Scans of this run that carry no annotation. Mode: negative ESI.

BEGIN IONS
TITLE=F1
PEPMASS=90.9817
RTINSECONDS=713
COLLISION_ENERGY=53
70.040 100
62.808 93
END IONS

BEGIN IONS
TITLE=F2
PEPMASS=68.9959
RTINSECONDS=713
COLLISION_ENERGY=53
60.494 100
58.604 91
END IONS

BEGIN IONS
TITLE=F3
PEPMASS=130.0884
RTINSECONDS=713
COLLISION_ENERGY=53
61.988 100
88.041 11
130.089 9
91.992 5
END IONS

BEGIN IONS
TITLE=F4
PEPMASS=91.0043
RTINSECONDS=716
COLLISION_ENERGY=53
80.877 100
53.415 78
END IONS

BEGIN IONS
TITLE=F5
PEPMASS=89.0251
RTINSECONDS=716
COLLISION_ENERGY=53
89.025 100
64.205 2
71.014 2
53.791 2
END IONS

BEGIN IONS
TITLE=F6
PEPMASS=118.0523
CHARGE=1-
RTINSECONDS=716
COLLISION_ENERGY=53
74.025 100
72.009 56
118.052 44
85.078 9
91.991 9
END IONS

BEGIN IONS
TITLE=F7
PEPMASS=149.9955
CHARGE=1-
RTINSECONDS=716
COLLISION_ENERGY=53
149.996 100
91.991 71
106.006 54
115.157 51
END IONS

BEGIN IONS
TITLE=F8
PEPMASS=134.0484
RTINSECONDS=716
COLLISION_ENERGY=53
134.049 100
107.038 35
65.015 15
92.026 15
112.931 11
END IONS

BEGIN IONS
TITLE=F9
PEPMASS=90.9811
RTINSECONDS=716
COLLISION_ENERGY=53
73.213 100
END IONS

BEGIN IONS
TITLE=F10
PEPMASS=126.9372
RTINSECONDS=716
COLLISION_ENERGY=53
82.947 100
109.881 15
52.021 12
END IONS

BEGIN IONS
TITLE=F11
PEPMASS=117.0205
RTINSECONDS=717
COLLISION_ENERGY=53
73.030 100
91.991 30
114.599 22
89.335 20
84.414 18
52.464 18
54.343 18
65.307 17
51.498 16
END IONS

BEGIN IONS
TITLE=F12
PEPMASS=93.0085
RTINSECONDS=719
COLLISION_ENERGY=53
93.010 100
60.557 49
69.631 46
65.014 42
90.468 41
END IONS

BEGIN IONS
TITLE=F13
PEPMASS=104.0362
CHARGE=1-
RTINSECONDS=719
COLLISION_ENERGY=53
74.025 100
72.009 54
104.036 52
END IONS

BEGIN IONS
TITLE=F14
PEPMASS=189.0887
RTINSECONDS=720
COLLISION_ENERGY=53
61.988 100
145.063 7
74.025 5
101.073 5
END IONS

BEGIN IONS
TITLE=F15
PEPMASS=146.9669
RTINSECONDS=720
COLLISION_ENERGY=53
61.988 100
91.992 5
END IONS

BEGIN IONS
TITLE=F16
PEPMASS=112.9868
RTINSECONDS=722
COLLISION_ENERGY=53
68.996 100
112.987 4
END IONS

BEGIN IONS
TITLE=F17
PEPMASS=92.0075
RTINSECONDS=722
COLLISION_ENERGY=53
82.456 100
81.802 99
78.762 89
71.291 87
79.737 85
79.094 84
67.404 79
END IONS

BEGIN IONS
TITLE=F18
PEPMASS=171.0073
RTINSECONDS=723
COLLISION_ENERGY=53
78.959 100
END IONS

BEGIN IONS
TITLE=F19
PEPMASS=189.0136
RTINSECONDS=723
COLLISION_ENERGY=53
61.988 100
145.063 8
91.991 6
74.025 4
101.073 4
END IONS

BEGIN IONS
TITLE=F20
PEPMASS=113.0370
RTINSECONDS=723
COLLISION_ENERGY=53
68.996 100
END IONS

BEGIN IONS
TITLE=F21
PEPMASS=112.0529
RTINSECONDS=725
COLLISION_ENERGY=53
112.053 100
91.989 3
76.611 2
91.817 2
66.021 2
80.133 2
71.458 2
END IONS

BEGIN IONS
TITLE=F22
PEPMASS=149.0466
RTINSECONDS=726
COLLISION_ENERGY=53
59.014 100
91.992 23
72.248 17
78.247 15
79.567 15
99.233 14
59.845 13
END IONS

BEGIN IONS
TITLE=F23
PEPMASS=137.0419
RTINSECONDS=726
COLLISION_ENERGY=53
92.048 100
91.991 74
76.598 33
137.043 32
65.373 26
END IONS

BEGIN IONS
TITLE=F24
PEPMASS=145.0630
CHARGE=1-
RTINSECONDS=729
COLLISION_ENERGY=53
145.063 100
88.041 96
70.937 63
71.009 61
53.896 56
END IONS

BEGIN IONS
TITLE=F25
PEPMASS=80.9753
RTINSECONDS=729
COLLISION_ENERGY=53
69.329 100
END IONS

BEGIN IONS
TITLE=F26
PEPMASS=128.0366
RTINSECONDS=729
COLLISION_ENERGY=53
128.037 100
59.513 29
119.348 28
82.318 28
97.683 27
94.904 25
86.699 25
END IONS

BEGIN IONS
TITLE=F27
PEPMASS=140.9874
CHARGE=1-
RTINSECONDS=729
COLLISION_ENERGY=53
87.703 100
70.175 83
53.275 82
62.243 81
END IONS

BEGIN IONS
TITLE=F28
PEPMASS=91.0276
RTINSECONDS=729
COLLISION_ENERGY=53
66.671 100
83.901 96
52.015 77
END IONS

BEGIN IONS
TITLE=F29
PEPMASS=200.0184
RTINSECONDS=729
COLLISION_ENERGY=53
132.032 100
88.041 71
91.991 70
137.840 49
184.956 47
169.969 41
55.915 33
END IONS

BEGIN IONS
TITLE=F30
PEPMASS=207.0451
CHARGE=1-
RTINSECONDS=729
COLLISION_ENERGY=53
91.993 100
197.373 72
166.963 66
166.710 65
74.505 63
160.123 59
165.633 59
51.776 51
END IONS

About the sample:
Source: Mus musculus
Mass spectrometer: Thermo Q Exactive Orbitrap
Preparation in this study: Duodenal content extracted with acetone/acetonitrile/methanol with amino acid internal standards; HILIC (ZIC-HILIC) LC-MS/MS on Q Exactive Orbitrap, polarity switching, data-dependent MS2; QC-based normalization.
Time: 4 h after injection
Dose: 3 µg per mouse
Material: duodenum intestinal content
Treatment: intracerebroventricular leptin
Sample: sample source: Intestinal content
Title: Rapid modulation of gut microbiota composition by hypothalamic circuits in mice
